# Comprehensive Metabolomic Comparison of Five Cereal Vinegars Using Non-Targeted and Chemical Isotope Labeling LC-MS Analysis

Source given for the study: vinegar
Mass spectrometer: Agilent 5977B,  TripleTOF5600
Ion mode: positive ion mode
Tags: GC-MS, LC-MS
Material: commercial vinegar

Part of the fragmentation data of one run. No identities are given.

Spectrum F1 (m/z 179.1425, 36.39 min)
164.0455:100 136.0186:55 133.0804:45 135.0074:39 108.0054:29 106.0645:26 80.0516:25 92.0517:21 53.0452:16 136.0262:13 134.0914:13 65.0473:9 137.0714:7

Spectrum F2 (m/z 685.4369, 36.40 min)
685.4440:100 342.0191:100 429.0916:47 430.0931:40 341.0280:38 356.0750:38 400.9867:31 221.0809:26 430.0793:25 341.0117:24 207.0359:19 429.0657:18 355.0745:13 295.1062:12

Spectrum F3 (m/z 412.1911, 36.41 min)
396.1572:100 320.2585:22 322.1334:11 322.1486:11 311.0650:11 72.0767:3

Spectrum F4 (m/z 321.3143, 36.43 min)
83.0912:100 69.0714:98 135.1147:72 109.1008:65 107.0877:64 97.1029:61 95.0918:30 149.0193:29 57.0709:23 81.0716:22 55.0585:11

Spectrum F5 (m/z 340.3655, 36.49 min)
110.1078:100 93.0747:53 60.0871:42 81.0701:33 323.3245:33 136.1221:21 57.0683:21 84.0863:17 59.0539:14 97.1040:9 70.0745:8

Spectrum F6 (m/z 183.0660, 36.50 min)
98.9850:100 80.9746:42 115.0560:40 56.9445:35 97.9734:19 142.0603:17 140.0476:16 77.0364:15 55.9358:15 62.9674:14 100.9297:11 105.0337:9 80.9664:8

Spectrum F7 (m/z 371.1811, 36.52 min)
267.0006:100 250.9649:31 355.0680:25 281.0503:25 248.9906:22 73.0481:22 129.0546:14 222.9292:9 265.0280:9 178.9648:9 207.0338:8 147.0614:8 111.0421:8 101.0606:8

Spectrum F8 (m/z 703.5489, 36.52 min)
109.1030:100

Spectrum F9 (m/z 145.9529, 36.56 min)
59.9326:100 100.9586:60 57.9375:17 62.9345:14 128.0707:14 103.0484:12 71.0560:3 62.9303:3

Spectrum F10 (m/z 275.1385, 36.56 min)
202.0519:100 257.2710:100 201.0534:50 201.0404:21 88.0779:16 172.0399:13 77.0400:6 71.0888:6 57.0720:5 173.0521:4 171.0344:4

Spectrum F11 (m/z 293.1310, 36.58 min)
91.0560:100 293.1276:63 149.0216:51 201.0464:34 65.0405:21 101.0568:16

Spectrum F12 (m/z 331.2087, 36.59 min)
331.2084:100 98.9839:32 106.0847:3

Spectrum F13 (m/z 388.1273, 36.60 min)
355.0698:100 267.0010:82 250.9685:28 73.0486:23 281.0498:18 371.1016:16 248.9906:16 268.9759:10 133.0134:9 207.0332:9 265.0090:7 178.9680:7 149.0465:6 265.0354:5

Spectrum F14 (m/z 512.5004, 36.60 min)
512.5034:100 256.2593:18 283.2625:11 284.8133:6 133.0891:4 283.2858:3 327.2081:2

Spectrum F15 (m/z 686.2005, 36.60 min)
686.1967:100 343.0087:27 430.0851:27 356.0734:23 341.0248:17 281.0525:17 343.0235:16 342.0265:16 207.0301:15 431.0816:14 283.0440:13 268.0052:10 266.9942:10 147.0680:9

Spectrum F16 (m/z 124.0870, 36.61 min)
124.0895:100 83.0627:65 80.0528:18 107.0644:11 96.0479:11 96.0832:8 83.9407:7 57.9408:7 52.0267:6 94.0269:5 64.9780:4 50.0185:4 81.0577:4 68.0514:2

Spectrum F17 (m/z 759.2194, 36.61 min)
759.2238:100 416.0329:29 504.0934:27 282.0554:25 341.0293:23 281.0515:19 429.0863:18 248.9872:17 281.0403:11 266.9962:10 281.0663:9 356.0740:9 221.0845:7 73.0495:5

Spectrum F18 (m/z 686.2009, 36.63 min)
686.2010:100 431.0874:73 341.0284:54 343.0182:41 429.0986:35 342.0069:28 357.0601:21 73.0531:18 342.0264:18 355.0674:12 430.0888:10 356.0693:9 221.0672:7 221.0818:7

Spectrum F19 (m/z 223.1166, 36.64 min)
207.0269:100 149.0231:63 191.0042:41 93.0398:11 136.1107:6 164.0838:3 73.0337:2

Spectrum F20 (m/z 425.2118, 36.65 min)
425.2160:100 365.1894:48 184.8928:5

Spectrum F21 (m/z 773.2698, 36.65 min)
221.0781:100 207.0243:68 282.0535:56 773.2635:56 222.0891:50 369.1185:38 295.0980:38 147.0622:37 370.1191:36 208.0320:29 369.1374:19 281.0576:17 267.0067:16 221.1050:15

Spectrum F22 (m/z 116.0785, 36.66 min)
70.0659:100 57.9374:32 74.9394:14 68.0520:4 55.0554:2

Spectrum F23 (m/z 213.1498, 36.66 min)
196.0874:100 197.0952:93 211.0979:50 168.0663:19 169.0755:18 179.0650:15 181.0730:14 194.0723:13 195.0840:12 184.0779:10 116.0477:7 210.0889:7 118.0631:4 155.0656:4

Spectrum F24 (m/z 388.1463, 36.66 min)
355.0715:100 266.9989:87 250.9685:45 73.0503:21 281.0527:17 248.9854:16 371.1039:14 353.9364:9 285.0116:8 222.9268:6 191.0062:6 268.9788:5 207.0007:5 129.0571:5

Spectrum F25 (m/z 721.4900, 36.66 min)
721.4829:100 397.2617:45 549.3557:35 397.2863:15

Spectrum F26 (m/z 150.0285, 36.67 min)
93.0598:100 65.0403:75 109.0094:66 77.0437:59 66.0462:53 106.0665:39 92.0510:34 107.0760:34 79.0564:29 134.0980:28 109.0158:26 78.0360:14 67.0458:13 135.1031:13

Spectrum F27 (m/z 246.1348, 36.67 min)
246.1340:100 228.2374:96 228.1175:88 201.0357:45 173.0545:28 84.0797:19 201.0557:15

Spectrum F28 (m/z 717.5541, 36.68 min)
717.5595:100 717.5434:75 95.0869:9

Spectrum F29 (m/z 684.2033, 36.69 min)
429.0894:100 684.2101:94 341.0181:86 355.0678:66 281.0515:38 221.0880:26 400.9897:21 207.0350:19 147.0623:16 73.0492:11 267.0076:11 324.9800:10 223.0602:6 265.0200:5

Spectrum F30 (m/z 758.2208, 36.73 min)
281.0525:100 341.0164:55 355.0821:42 429.0992:37 503.0862:36 207.0303:34 326.9574:34 429.0781:27 503.0952:23 221.0845:20 147.0730:8 415.0457:7 147.0598:6 324.9914:6

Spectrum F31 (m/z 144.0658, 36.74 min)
57.9369:100 115.0526:46 98.9650:30 77.0401:29 91.0589:24 116.0568:21 128.0476:20 58.9459:20 142.0677:18 103.0505:16 102.0487:13 72.0877:11 141.0557:10 129.0553:8

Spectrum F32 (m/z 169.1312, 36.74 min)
115.0546:100 65.0405:39 139.0571:30 167.0717:17 95.0883:6

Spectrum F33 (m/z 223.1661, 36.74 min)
191.0036:100 207.0309:73 149.0244:36 175.9723:29 160.9583:18 164.9969:16 164.9797:12 65.0456:7 165.0631:4

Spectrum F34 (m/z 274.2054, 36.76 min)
201.0469:100 256.2617:24 88.0764:14 171.0345:9 70.0669:9 173.0486:8 128.0615:7 230.2545:7 77.0404:6 102.0939:5 154.0762:5 183.0461:4 106.0892:4 183.0321:3

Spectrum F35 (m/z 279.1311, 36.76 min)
149.0235:100 201.0471:32 121.0284:10 173.0540:5 65.0415:4 93.0350:4 171.0342:3 77.0397:3 183.0358:3 57.0734:3 153.0693:2

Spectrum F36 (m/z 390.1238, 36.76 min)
357.0703:100 269.0034:87 73.0504:41 373.0997:37 268.9846:25 267.9972:25 267.0083:25 250.9879:24 250.9628:18 75.0518:3

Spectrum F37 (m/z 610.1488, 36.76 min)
355.0717:100 281.0510:35 266.9973:34 221.0823:26 400.9863:16 326.9662:15 415.0424:8 147.0652:7 207.0339:6 250.9664:6 384.9544:5 73.0497:5 341.0009:4 577.1161:3

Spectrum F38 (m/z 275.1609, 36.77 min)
202.0527:100 202.0367:79 70.0703:31 173.0533:29 257.2810:24 77.0432:19 201.0496:16 257.2641:12

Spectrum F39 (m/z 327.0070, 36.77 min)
152.0624:100 98.9845:92 251.0493:41 215.0249:30 174.0162:30 168.0569:23 174.9927:17 153.0697:16 77.0395:12 187.0308:12 80.9730:11 229.1082:10 263.0697:7 215.0344:6

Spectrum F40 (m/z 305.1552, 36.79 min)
213.2387:100 91.0605:82 212.2328:62 212.2455:37 92.0672:25 92.0571:16 58.0683:7

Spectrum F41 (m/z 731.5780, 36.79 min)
551.4973:100

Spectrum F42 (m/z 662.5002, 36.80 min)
136.0632:100 137.1325:9

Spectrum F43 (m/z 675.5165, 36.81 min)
675.5137:100 675.5480:12 675.4160:10 675.3950:8 675.5748:3

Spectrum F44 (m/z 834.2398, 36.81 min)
834.2452:100 355.0701:34 357.0825:24 266.9983:7 223.0817:3

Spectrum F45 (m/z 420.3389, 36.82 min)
420.3392:100 150.0274:35 149.0235:17 57.0699:12 149.0181:8 57.0843:2

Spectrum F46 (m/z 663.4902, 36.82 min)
495.2566:100 439.1979:52 136.0619:47 607.4021:38 551.3250:22 607.3743:15 551.3555:15 439.2167:13 383.1197:6

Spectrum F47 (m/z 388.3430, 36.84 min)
266.9980:100 355.0688:81 73.0498:36 250.9653:22 265.0176:20 281.0516:16 248.9883:12 371.1081:11 250.9806:9 149.0430:8 222.9378:8 285.0079:7 206.9964:6 281.0300:6

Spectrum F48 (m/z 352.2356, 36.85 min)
352.2352:100 282.1607:44 279.0889:29 129.0484:20 201.0518:18 293.1111:15 99.0461:14 82.9474:10 74.1007:10 99.0396:9 201.0361:4 176.0577:4 173.0743:4 173.0855:4

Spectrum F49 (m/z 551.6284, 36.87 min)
551.6296:100 551.4300:22 551.3505:10 551.5532:10 551.3176:5 551.5032:5 551.4534:3 551.6797:3 551.5297:2

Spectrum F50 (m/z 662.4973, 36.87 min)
662.4878:100 136.0605:26 490.3682:2

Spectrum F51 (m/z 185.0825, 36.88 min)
98.9619:100 57.9379:72 58.9456:24 114.9580:20 99.9731:16 115.9661:16 84.9463:14 126.9674:12 130.9471:8 167.0701:8 102.9332:6 127.9789:5 169.0799:5 144.0819:4

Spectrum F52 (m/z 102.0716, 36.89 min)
58.0673:100 74.0967:18 72.0823:8 57.8923:6

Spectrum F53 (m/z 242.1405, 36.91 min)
242.1439:100 227.0421:65 214.0359:31 72.9384:18

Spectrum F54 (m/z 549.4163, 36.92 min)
419.3065:100 549.4111:76 271.2435:50 305.1631:28 327.3137:20 89.0584:10

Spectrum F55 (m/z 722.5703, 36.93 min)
676.4890:100 398.2885:77 398.2730:26

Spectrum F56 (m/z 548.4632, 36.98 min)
548.4563:100 270.2475:57 415.1062:11 306.1325:5 306.1473:5

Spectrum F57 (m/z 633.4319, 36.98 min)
633.4568:100 633.4195:88 633.3826:45 633.5176:14 633.5040:5

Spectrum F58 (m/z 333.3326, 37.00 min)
333.3357:100 241.2714:27 273.2362:23 91.0571:17 248.0873:12 80.9519:10 92.0599:9 107.9715:8 98.9850:7 274.1401:7 246.2221:7 121.1112:6 240.2623:6 135.1213:4

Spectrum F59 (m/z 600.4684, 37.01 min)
583.4215:100 415.2695:84 425.3175:28 73.0716:24 107.9651:14 89.0617:13

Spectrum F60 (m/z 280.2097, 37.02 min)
149.0229:100 150.0253:97 202.0502:71 201.0453:36 153.0689:13 121.0281:12 173.0502:10 93.0350:8 171.0377:8 77.0405:8 122.0323:8 128.0651:7 65.0405:5 154.0809:5

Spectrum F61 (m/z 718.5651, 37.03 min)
718.5640:100 302.9629:5

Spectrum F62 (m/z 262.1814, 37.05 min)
131.0657:100 152.0677:99 216.1241:86 244.1306:85 135.9863:68 134.1003:67 214.2220:64 167.0681:47 229.0901:44 215.8867:43 57.9355:42 203.0851:41 244.1162:40 149.0629:36

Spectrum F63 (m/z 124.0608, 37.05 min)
83.0557:100 107.0622:75 78.0364:20 52.0219:6

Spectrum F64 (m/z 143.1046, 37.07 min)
57.9367:100 98.9633:74 59.9335:70 55.0558:28 58.9437:24 100.9566:20 70.0681:19 84.0862:18 129.0532:17 56.9484:15 100.9646:15 73.0734:13 60.9366:12 128.0651:11

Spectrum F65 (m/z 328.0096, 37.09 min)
98.9843:100 207.0320:81 221.0898:70 153.0616:51 154.0701:31 216.0407:28 229.1052:19 174.9984:17 168.0529:16 73.0497:16 133.9787:15 95.0457:6 89.0591:6

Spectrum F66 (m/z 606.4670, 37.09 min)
606.4651:100 473.1484:2 266.1817:1

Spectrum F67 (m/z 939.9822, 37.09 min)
808.9332:100

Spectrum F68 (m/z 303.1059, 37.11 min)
88.0789:100 218.0795:79 285.2962:68 70.0685:57 106.0876:41 55.0611:40

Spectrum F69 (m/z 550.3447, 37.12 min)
227.1952:100 393.1443:58 393.1711:58 533.4422:17

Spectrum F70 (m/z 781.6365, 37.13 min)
132.0978:100

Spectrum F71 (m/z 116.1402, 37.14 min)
70.0667:100 57.9386:29 74.9392:15 60.0461:11 68.0524:10 58.0679:8 77.0388:4 98.0939:3 79.0529:3 59.9339:3 98.9603:2

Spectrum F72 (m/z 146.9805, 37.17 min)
64.9288:100 77.0405:56 131.0610:39 57.9357:15 92.0539:14 86.9414:14 59.9395:11 60.9332:10 65.0406:8 61.9373:8 132.0687:6 105.9496:5 57.0353:4

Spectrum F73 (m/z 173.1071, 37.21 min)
76.0205:100 103.0286:87 71.0625:82 129.0363:41 69.0469:26 173.1048:24 88.0170:17 72.9840:15 70.0532:15 70.0583:11 130.0596:10 84.9855:8 158.0625:6 56.0399:3

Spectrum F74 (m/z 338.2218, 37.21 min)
293.1073:100 303.3084:39 83.0867:25 321.3323:24 282.2941:23 158.0509:23 321.2957:16 123.1160:15 69.0757:15 67.0585:15 101.0569:14 55.0589:13 95.0912:13 57.0715:10

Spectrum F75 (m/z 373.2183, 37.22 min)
268.9949:100 373.2156:89 252.9594:53 250.9799:31 73.0498:29 283.0549:22 357.0689:12 133.9869:9 75.0489:7 250.9978:6 357.0529:4

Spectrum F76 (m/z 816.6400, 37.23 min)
799.5989:100 799.6445:90 799.6210:30 133.0863:16 89.0554:15 89.0677:13

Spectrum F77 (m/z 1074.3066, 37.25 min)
355.0730:100 373.0969:84 430.1112:80 1039.2939:78 371.0963:70 371.1087:70 281.0598:65 341.0035:62 431.0652:50 1039.2279:47 356.0652:46 446.1232:41 429.0985:40 372.0944:37

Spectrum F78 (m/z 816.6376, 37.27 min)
816.6393:100 799.6258:17 799.5898:8 133.0845:6 223.8931:4 177.1129:2 353.2191:2 341.3401:2 221.1375:2 89.0577:2 183.2108:1

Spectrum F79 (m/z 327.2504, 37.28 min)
98.9844:100 327.2543:64 152.0651:56 215.0208:46 57.0721:45 168.0617:25 228.0900:25 153.0724:25 174.9925:24 77.0395:18 151.0518:17 251.0370:15 251.0549:15 227.0793:14

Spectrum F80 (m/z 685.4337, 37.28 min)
685.4329:100 430.0920:53 341.0152:47 342.0138:32 429.0856:31 281.0542:20 355.0606:18 221.0803:15 356.0762:15 282.0562:14 207.0333:13 267.9990:8 325.9898:7 400.9839:7

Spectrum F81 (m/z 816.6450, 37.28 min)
816.6539:100 799.6006:11 799.6479:3 89.0599:2 341.3230:2 177.1092:2 385.3676:1

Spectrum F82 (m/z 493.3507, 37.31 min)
493.3456:100 327.2538:48 349.2411:7 271.2538:6 57.0722:5 349.2161:4 299.2799:4 270.2448:4 99.1204:1

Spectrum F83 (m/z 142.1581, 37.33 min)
56.9453:100 55.0582:35 142.1596:34 80.0478:26 68.0502:24 97.9678:23 59.9360:13 70.0632:10 96.0828:9 55.9327:9 70.0709:5 67.0481:5 60.0497:4 58.0662:4

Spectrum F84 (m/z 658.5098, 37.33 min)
658.5117:100 221.1396:13 87.0468:8

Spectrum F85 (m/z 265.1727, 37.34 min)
196.9651:100 223.9756:42 149.0215:24 231.0765:13 162.9873:11 249.0972:10 135.0048:10 206.0801:9 206.0978:9 80.9490:8 73.0318:7 247.1932:7 223.9859:6 93.0676:6

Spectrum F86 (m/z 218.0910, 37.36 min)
200.1275:100 84.0788:39 156.1052:15 105.0652:8 104.0479:2

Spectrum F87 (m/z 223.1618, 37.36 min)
207.0340:100 190.9958:43 118.9982:17 149.0233:16 162.9759:15 189.0172:11 177.1378:3 133.0125:3

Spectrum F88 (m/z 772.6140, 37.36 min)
772.6241:100 221.0852:61 295.1047:36 772.6046:27 207.0389:26 281.0551:22 369.1218:18 369.1303:15 177.1134:12 755.5351:11 385.3733:11 147.0685:8 369.1523:5 341.3231:3

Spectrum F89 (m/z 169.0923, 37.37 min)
115.0507:100 140.0490:55 115.0669:38 89.0397:22 167.0600:15

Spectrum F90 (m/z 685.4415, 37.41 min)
685.4455:100 341.0226:32 430.1028:31 356.0752:30 430.0830:25 342.0200:25 538.4882:19 266.9897:18 355.0776:18 208.0322:15 207.0292:15 429.0822:12 355.0545:12 429.1060:11

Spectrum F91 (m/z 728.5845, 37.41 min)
728.5917:100 197.0866:12 711.5833:11 177.1127:8 711.5438:7 133.0830:5 89.0591:1
